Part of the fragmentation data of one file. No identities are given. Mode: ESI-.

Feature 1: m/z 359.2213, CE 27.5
59.013:250 70.881:26 277.218:999 278.221:104 359.221:227

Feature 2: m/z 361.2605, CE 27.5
59.013:999 78.958:21 87.008:40 152.995:60 204.109:22

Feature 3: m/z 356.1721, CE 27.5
59.013:20 61.987:999 121.029:20

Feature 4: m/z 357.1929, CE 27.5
59.013:999 121.029:83 223.134:99 297.173:20

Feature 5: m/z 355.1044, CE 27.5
59.013:89 71.013:43 132.021:125 134.036:73 160.016:587 175.040:999 176.043:58 193.050:201 217.051:66 355.104:77

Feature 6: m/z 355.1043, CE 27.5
59.013:55 132.021:49 134.037:613 137.024:91 149.060:184 160.016:273 175.040:447 178.027:343 193.050:999 194.054:60

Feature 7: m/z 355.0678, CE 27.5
55.018:41 57.033:149 59.013:215 71.013:153 85.028:999 89.023:39 129.018:75 147.029:51 191.020:209 209.030:398

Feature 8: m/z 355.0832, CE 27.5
59.013:121 119.049:174 121.029:886 122.032:36 163.040:122 181.066:44 190.051:33 311.093:999 312.096:123 355.083:596

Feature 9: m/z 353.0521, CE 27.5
69.033:999 93.034:86 97.028:209 99.008:245 135.044:187 173.045:312 179.035:158 185.009:561 191.056:617 353.052:134

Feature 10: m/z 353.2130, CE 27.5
163.112:855 164.116:55 177.092:696 178.095:50 353.213:999

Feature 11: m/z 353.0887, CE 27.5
69.033:84 85.028:101 93.034:217 111.044:54 135.045:537 161.024:45 173.045:639 179.035:414 191.056:999 353.088:85

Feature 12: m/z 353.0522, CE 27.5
55.018:46 69.033:999 79.018:25 97.028:190 99.008:250 141.019:85 167.034:38 173.045:24 185.009:529 353.052:137

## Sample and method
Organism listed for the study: Musa balbisiana
Acquired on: Q Exactive
Project: Reference metabolome of Musa balbisiana, several tissues, redundant spectra removed
